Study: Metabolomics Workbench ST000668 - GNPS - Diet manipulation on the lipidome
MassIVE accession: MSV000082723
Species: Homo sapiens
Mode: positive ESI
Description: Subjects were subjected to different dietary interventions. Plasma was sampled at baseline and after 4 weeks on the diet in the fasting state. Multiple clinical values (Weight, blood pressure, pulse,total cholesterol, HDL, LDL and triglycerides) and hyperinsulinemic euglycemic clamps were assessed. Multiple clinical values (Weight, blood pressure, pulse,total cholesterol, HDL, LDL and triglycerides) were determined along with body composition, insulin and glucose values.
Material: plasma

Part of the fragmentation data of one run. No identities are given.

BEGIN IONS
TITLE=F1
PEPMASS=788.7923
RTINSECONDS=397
184.0721 100
185.0754 38
186.0759 35
187.0796 6
729.4772 3
758.5665 4
784.5819 4
786.0619 3
786.5851 40
END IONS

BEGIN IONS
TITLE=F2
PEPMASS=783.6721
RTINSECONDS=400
184.0728 100
185.0755 9
781.0605 3
END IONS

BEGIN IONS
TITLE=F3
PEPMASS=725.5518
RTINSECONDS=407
203.1785 5
266.2831 4
267.2871 3
269.2264 3
279.2675 5
280.2705 3
361.2728 100
362.2762 77
364.2600 61
365.2628 32
438.2969 3
484.2802 7
485.2831 7
583.5059 21
584.5095 42
706.5139 3
707.5181 6
723.2057 3
END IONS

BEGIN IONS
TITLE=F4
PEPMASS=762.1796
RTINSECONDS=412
124.9994 3
184.0726 100
185.0756 25
186.0771 6
760.1479 3
760.5809 6
END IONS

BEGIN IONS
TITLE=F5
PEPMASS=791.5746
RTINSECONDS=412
124.9999 2
184.0730 72
185.0759 19
186.0773 6
761.5855 29
762.5886 100
791.5681 7
END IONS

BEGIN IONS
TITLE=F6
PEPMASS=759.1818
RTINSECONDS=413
184.0731 82
185.0757 6
744.5869 100
END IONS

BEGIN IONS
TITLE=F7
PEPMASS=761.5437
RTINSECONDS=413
86.0975 3
124.9996 6
184.0724 100
184.8493 3
184.8642 2
184.9597 5
185.0748 31
496.3360 2
497.3414 3
744.5858 5
758.5706 4
759.1490 16
759.5689 10
END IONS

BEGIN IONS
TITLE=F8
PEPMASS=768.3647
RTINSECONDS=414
184.0729 96
185.0760 5
186.0770 4
627.5308 7
758.5648 4
760.5795 9
761.5839 7
762.5863 3
763.5917 100
766.1189 4
END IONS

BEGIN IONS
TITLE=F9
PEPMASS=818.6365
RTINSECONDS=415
184.0728 65
760.5810 74
810.5974 100
END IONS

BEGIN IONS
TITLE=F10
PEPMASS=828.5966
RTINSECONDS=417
184.0728 28
185.0758 3
186.0772 3
579.5325 5
758.5646 24
763.5920 3
764.5950 100
770.6029 4
END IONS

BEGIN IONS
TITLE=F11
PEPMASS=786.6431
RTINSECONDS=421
86.0974 3
124.9994 7
184.0720 100
184.8496 3
184.8615 4
184.9588 8
185.0652 7
185.1659 5
187.0007 2
524.3663 5
603.5289 3
784.0776 22
END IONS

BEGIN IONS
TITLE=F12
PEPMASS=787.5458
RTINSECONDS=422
86.0975 2
124.9994 6
184.0722 100
184.8496 3
184.8630 2
184.9595 5
185.0748 31
525.3713 3
780.5801 3
785.0786 18
END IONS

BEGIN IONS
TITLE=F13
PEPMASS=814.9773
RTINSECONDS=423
184.0726 26
185.0749 5
186.0762 5
786.5943 6
787.5986 21
788.6004 3
798.5971 100
808.5776 4
809.5787 6
810.5904 6
END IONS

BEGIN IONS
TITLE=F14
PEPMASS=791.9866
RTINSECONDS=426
184.0722 100
185.0757 31
186.0769 34
187.0792 8
627.5309 10
651.5300 18
768.5438 7
768.5792 17
789.6036 31
END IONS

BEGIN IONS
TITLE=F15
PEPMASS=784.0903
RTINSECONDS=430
184.0729 62
718.5726 100
END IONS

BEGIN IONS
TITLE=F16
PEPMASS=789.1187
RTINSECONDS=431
124.9996 3
184.0732 100
185.0761 26
186.0771 12
718.5697 9
783.6028 4
784.5827 31
786.0802 2
END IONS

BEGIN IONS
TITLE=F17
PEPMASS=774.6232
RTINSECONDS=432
184.0730 100
364.2594 6
369.3505 2
389.3048 18
536.5290 16
554.5394 3
611.5370 8
752.5571 55
772.1175 2
END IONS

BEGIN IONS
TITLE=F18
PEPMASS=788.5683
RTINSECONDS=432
124.9997 2
184.0733 100
185.0762 34
186.0778 13
774.5983 11
786.0780 8
END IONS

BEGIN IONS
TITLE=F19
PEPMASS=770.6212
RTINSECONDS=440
184.0733 100
369.3484 9
629.5477 20
746.6041 84
768.1383 2
END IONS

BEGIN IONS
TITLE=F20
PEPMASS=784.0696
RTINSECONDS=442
184.0726 89
598.5504 16
722.5423 25
741.6241 5
759.5637 6
759.6340 90
781.5410 4
781.6158 100
END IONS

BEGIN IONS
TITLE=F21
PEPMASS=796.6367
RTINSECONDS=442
184.0732 100
185.0752 3
598.5496 4
655.5649 3
722.5410 6
759.6332 23
781.6162 28
783.5814 6
784.5821 70
END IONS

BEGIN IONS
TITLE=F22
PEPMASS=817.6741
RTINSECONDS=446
184.0719 25
361.2717 23
392.2898 14
484.2792 2
611.5366 11
752.5546 100
758.5123 2
759.5681 8
759.6314 24
817.6706 89
END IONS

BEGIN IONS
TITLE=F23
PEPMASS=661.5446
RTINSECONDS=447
147.1163 2
215.1417 5
223.0515 15
241.0625 3
271.2059 9
279.1144 37
297.1246 6
305.0338 2
335.1760 11
343.0847 5
361.0967 2
437.1271 2
493.1919 4
549.2548 5
605.3130 100
661.5543 3
END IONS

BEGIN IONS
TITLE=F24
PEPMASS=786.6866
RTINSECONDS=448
124.9993 3
184.0725 100
184.9599 3
185.0752 18
762.5955 3
768.6406 6
772.6142 8
784.1102 8
END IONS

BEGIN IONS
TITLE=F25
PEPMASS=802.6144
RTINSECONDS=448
184.0729 20
786.5948 5
786.6465 3
800.6139 100
802.6193 26
END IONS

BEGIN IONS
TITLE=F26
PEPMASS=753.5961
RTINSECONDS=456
59.0622 4
291.1946 4
293.2115 4
309.2046 11
361.2737 5
362.2772 5
367.3348 11
369.3505 100
370.3531 14
392.2911 3
575.5012 13
610.1810 14
610.5424 7
659.5339 5
677.5459 26
695.5551 8
712.5835 35
753.6032 44
END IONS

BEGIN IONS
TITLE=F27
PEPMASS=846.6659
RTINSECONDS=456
184.0728 18
369.3512 3
753.5854 11
788.6141 100
END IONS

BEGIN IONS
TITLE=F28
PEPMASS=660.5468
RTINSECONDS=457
149.0229 100
167.0325 15
191.0697 4
209.0815 3
279.1601 5
337.2755 2
339.2899 5
361.2714 2
383.3275 9
391.2819 10
625.5168 3
660.5483 4
END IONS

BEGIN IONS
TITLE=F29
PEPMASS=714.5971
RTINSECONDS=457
135.1167 5
149.0233 100
167.0347 18
191.0691 8
209.0803 12
279.1610 7
337.2801 4
339.2874 18
367.3270 3
369.3495 15
383.3266 19
391.2804 21
625.5162 5
643.5411 4
660.5511 13
660.5648 4
661.5400 6
679.5492 8
END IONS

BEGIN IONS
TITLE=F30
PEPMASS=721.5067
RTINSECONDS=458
59.0629 14
149.0225 14
167.0328 4
184.0727 3
191.0676 2
209.0814 4
279.1583 4
339.2870 5
369.3499 9
370.3566 4
371.3565 2
383.3282 5
391.2838 9
580.5355 23
643.5150 2
660.5533 7
714.5954 4
721.5030 100
END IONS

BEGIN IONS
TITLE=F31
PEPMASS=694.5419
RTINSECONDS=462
369.3497 2
383.3281 3
439.2001 7
495.2623 33
551.3250 36
579.5302 45
607.3867 41
663.4489 100
677.5421 2
680.4749 7
694.5413 15
END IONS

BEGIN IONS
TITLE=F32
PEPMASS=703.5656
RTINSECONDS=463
184.0720 15
369.3506 16
383.1366 3
439.2011 11
495.2642 39
551.3265 41
607.3871 41
663.4507 100
663.5540 3
703.5715 26
END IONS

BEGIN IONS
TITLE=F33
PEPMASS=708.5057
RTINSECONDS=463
184.0729 15
369.3497 9
383.1359 2
439.2033 8
495.2641 32
551.3271 37
575.5048 3
607.3875 44
663.4498 100
703.5696 39
708.5051 55
END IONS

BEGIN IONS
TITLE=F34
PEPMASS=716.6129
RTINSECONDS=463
184.0717 3
347.1826 3
369.3504 58
370.3524 4
371.3576 4
411.3063 2
435.3087 2
439.2025 6
495.2626 27
551.3244 27
575.4990 5
585.4865 2
607.3884 48
663.4506 100
663.5693 2
703.5674 25
708.5056 74
716.6091 16
END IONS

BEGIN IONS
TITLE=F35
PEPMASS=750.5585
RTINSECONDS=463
88.1128 8
347.1800 5
348.1838 3
369.3496 80
370.3532 6
439.1994 3
495.2613 16
551.3248 21
575.4977 7
581.4830 4
607.3881 28
663.4493 76
703.5687 22
708.5078 56
708.5699 7
716.5278 73
716.6074 21
750.5515 100
END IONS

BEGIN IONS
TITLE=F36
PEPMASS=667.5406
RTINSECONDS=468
59.0620 12
149.0224 27
151.0971 4
167.0330 8
191.0671 4
209.0794 5
279.1574 4
329.2126 3
369.3474 3
391.2805 11
515.4084 7
532.5229 6
639.4810 2
641.5077 100
667.5308 19
END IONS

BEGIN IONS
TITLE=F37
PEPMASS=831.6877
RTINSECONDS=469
184.0727 47
781.6559 2
799.6641 100
831.6873 19
END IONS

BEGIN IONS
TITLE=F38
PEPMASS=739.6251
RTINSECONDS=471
59.0632 2
147.1179 3
161.1317 4
175.1483 2
243.2118 3
317.2112 8
335.2211 10
336.2216 2
339.2878 6
369.3514 100
370.3548 28
392.2938 3
677.5555 5
685.5428 2
703.5593 7
704.5673 4
730.5733 26
END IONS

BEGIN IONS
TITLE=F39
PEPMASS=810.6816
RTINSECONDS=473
184.0729 38
264.2677 23
369.3506 9
413.2655 11
600.6071 2
605.5458 3
612.6048 13
626.5829 4
627.5284 6
627.5841 20
630.6144 46
648.6234 6
743.5547 43
750.5754 4
751.5167 6
751.5760 41
792.6667 100
END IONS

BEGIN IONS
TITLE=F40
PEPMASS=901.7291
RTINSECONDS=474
184.0722 25
790.6086 3
795.6648 3
813.6785 53
848.6458 100
END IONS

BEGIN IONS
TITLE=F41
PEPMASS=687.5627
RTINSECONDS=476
135.1172 5
147.1176 5
149.1302 5
157.0995 3
161.1307 3
229.1939 6
243.2121 5
247.2394 3
301.2113 7
319.2260 9
365.3186 3
367.3344 4
369.3485 72
370.3575 3
383.2248 4
383.3282 100
669.5539 5
687.5698 41
END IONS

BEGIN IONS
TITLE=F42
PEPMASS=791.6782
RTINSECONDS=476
184.0728 100
185.0762 41
186.0769 36
187.0797 9
243.2126 2
301.2131 3
319.2277 6
340.2966 2
367.3362 3
369.3499 75
370.3600 3
383.3291 52
669.5534 7
687.4797 3
687.5685 40
773.5942 3
773.6571 6
787.6616 3
END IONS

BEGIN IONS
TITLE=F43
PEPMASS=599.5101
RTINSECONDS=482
59.0626 29
231.0983 8
369.3499 1
597.5919 1
599.5118 100
END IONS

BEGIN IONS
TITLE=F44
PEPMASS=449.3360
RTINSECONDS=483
59.0631 18
149.0229 100
167.0330 15
167.0524 3
191.0686 11
209.0821 9
279.1581 7
391.2801 21
413.2636 22
449.3369 5
END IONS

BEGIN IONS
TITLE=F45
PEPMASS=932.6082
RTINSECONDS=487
184.0720 19
219.1732 8
255.1356 3
311.1993 2
789.6699 52
820.4839 2
827.6923 100
874.6603 3
876.5447 4
879.7365 2
932.6089 5
END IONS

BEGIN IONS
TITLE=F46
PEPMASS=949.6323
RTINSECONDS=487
184.0716 3
199.0732 3
219.1735 36
255.1371 14
311.1993 10
708.3626 2
764.4182 6
789.6165 9
789.6682 40
820.4872 12
827.6926 83
874.6600 6
876.5441 18
879.7354 8
932.6077 21
932.7025 27
932.7775 3
949.6350 100
END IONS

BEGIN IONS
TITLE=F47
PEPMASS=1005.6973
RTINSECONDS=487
199.0745 4
219.1730 32
255.1362 23
311.1988 32
367.2616 6
602.3165 3
764.4221 10
789.6107 3
789.6686 13
820.4818 18
827.6922 30
876.5470 28
879.7304 3
932.6086 46
932.6993 9
949.6315 54
949.6985 29
1005.6968 100
END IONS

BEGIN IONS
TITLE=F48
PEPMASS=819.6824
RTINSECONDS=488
184.0734 14
185.0774 3
758.5686 2
816.6140 3
816.6898 100
819.6843 15
END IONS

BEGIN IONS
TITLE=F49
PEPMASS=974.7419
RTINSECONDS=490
184.0730 5
264.2688 5
614.6205 4
632.6301 25
650.6392 5
689.5822 4
813.5746 18
813.6815 2
814.6804 49
850.6631 64
872.6453 100
956.7333 26
974.7408 66
END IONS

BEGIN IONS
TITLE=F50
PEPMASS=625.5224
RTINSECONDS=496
59.0623 15
135.1188 2
161.1313 7
199.1325 3
203.1788 2
221.1130 3
243.2149 2
369.3488 100
531.4020 6
567.4625 2
576.4110 3
576.5227 14
584.4645 2
584.5058 22
589.4563 26
589.4955 3
589.5261 4
625.5255 10
END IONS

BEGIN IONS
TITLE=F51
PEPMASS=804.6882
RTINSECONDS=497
184.0723 29
185.0756 11
186.0774 6
215.1800 2
217.1957 3
221.1125 3
287.2698 2
369.3490 52
413.2634 2
414.2677 3
576.5323 7
584.5062 8
584.5796 2
589.4586 19
589.5261 3
625.4570 3
625.5278 8
804.6870 100
END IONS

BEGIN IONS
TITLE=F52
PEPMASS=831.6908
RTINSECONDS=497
184.0723 27
369.3493 3
626.5817 4
669.6555 3
750.5753 6
804.6908 20
809.5831 6
809.6419 36
827.6850 100
831.6815 14
END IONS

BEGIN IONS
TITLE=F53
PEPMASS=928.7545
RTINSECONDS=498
575.4991 6
599.4995 9
601.5161 3
611.4637 4
613.4800 15
615.4898 3
715.5931 4
769.5925 10
804.6853 6
809.6423 11
827.6833 36
831.6802 7
839.5857 16
875.7068 9
893.7132 29
898.6611 96
911.7186 3
928.7522 100
END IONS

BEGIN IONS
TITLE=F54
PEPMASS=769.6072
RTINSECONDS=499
59.0632 5
184.0727 12
243.2117 1
273.2542 2
287.2710 2
359.2176 1
367.3340 6
369.3507 51
370.3577 2
385.3427 2
449.2672 1
449.3356 3
727.5808 1
728.5715 52
728.6611 2
734.5651 51
734.6295 2
769.5984 100
END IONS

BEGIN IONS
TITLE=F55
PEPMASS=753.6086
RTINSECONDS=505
59.0627 9
184.0715 6
369.3495 73
370.3539 16
413.2632 5
453.3549 3
454.3594 3
479.3717 5
480.3745 6
550.6249 35
661.5591 5
696.5870 11
714.5947 31
737.5317 4
737.6111 70
742.5491 49
742.6314 100
753.6149 80
END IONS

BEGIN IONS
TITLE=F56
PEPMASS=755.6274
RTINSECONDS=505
59.0629 18
369.3497 37
370.3520 15
413.2637 3
453.3591 4
454.3571 3
479.3745 5
480.3770 8
550.6241 17
679.5530 3
696.5816 8
714.6002 16
720.5569 3
737.6150 46
742.5458 33
742.6276 63
753.6125 94
755.6261 100
END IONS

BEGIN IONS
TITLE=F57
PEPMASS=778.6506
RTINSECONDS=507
184.0720 32
369.3482 5
391.2833 4
479.3678 5
505.3882 3
616.5975 4
701.5447 15
758.5653 100
778.6495 12
END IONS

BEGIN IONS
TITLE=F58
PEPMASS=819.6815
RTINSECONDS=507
184.0724 16
369.3492 4
391.2817 4
479.3692 8
505.3866 5
603.5302 5
616.5963 5
701.5453 13
743.6190 2
758.5657 100
758.6396 2
761.5792 2
778.6478 22
819.6811 20
END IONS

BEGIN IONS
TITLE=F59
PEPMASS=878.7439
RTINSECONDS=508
184.0720 22
185.0757 4
463.3368 2
491.3697 3
549.4822 16
561.4438 7
587.4609 9
589.4783 5
615.4915 10
701.5463 4
719.5768 12
758.5637 21
778.6422 4
819.6844 8
825.6869 3
827.6865 96
834.6699 100
843.6984 21
END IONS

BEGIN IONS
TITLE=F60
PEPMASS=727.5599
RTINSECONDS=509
252.2673 5
264.2673 67
282.2777 12
359.2156 3
369.3496 3
370.3520 2
579.5283 6
586.5889 4
600.6061 2
604.5972 44
612.6023 10
622.6093 9
630.6132 100
648.6246 22
727.5580 48
END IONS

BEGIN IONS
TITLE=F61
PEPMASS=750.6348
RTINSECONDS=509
252.2673 4
264.2667 42
282.2772 9
359.2181 11
369.3508 18
370.3556 6
579.5219 3
586.5890 5
604.5964 53
612.6019 7
622.6102 8
630.6146 98
648.6211 19
727.5577 100
727.6356 67
750.6342 36
END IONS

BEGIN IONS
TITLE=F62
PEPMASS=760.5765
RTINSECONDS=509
184.0714 27
185.0749 1
264.2663 10
282.2755 1
359.2177 3
369.3485 9
370.3507 3
579.5330 1
604.5984 15
612.6050 3
622.6089 4
630.6118 36
648.6233 9
727.5573 33
727.6338 26
750.5581 4
750.6318 20
760.5786 100
END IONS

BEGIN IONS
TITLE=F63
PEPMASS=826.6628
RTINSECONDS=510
184.0727 37
493.3862 2
630.6139 4
727.5574 4
727.6354 3
750.6356 3
760.5787 23
763.6147 14
786.5970 100
815.6943 7
826.6637 50
END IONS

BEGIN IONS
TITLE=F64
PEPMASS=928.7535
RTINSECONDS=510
293.2090 10
599.4977 26
601.5101 8
611.4672 6
613.4778 6
627.4535 11
629.4715 55
631.4870 15
786.5931 29
826.6604 25
837.6804 5
852.6794 97
875.7059 9
891.7022 9
893.7165 20
909.7107 13
926.7325 86
928.7513 100
END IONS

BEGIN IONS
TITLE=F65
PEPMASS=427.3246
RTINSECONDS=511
133.0985 5
135.1155 8
145.1009 3
147.1157 19
149.1309 8
161.1322 21
175.1463 7
189.1621 5
193.1936 3
205.1947 3
215.1766 6
229.1979 3
247.2400 3
257.2230 3
273.2582 3
277.2122 7
295.2209 5
369.3499 100
END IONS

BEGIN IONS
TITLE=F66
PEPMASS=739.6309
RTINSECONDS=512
59.0630 19
335.2188 4
369.3505 12
604.5989 1
605.5457 2
663.5659 3
687.5737 1
703.5588 62
726.5545 2
726.6351 60
739.6310 100
END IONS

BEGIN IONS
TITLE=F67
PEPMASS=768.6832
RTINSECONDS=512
88.1134 5
369.3481 6
663.5621 3
703.5583 41
726.6340 42
739.6301 100
768.6776 14
END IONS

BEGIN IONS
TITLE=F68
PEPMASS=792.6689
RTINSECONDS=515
161.1312 2
301.2133 4
319.2245 5
369.3502 100
491.3741 4
493.3859 44
495.4033 3
519.4003 16
577.5144 5
603.5305 15
669.5552 4
687.5659 15
698.5957 2
722.6045 48
775.6383 4
792.6665 85
END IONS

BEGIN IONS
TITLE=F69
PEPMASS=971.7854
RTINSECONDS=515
184.0729 62
797.6897 5
815.6970 100
971.7958 47
END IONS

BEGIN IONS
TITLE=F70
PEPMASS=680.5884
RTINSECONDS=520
250.2529 3
262.2514 32
264.2664 6
280.2624 6
369.3493 10
370.3546 5
413.2647 4
586.5959 2
600.6093 2
604.6066 13
612.6032 9
622.6113 3
630.6153 100
648.6230 20
663.4495 6
670.5571 3
670.6088 50
END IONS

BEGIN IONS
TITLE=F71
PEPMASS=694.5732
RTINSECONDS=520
262.2521 28
264.2667 5
309.2047 6
369.3506 69
370.3559 9
413.2672 4
579.5328 22
604.5986 17
612.6098 11
630.6160 100
648.6226 19
663.4495 10
663.5721 5
670.6070 50
677.5479 4
680.5955 8
680.6677 4
694.5645 8
END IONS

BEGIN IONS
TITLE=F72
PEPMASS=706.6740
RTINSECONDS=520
59.0628 8
262.2525 18
309.2046 6
369.3496 85
370.3527 11
579.5336 42
604.6043 14
607.3948 5
612.6082 10
630.6156 100
648.6246 19
663.4482 12
670.6082 49
677.5528 9
680.5967 8
694.5566 17
694.6795 7
706.6776 15
END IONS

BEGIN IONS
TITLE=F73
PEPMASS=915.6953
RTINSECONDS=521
575.5023 5
603.4597 3
605.4738 4
629.4766 6
631.4882 4
876.6820 5
902.7323 19
909.7108 100
915.6992 35
END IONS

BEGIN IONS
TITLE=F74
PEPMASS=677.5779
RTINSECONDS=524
135.1168 2
147.1164 3
149.1332 2
161.1313 3
189.1621 1
243.2074 2
287.2712 2
291.1918 3
309.2038 6
369.3499 58
370.3493 1
383.3294 2
383.3651 2
579.5341 8
617.1776 23
632.6300 4
659.6462 2
677.5767 100
END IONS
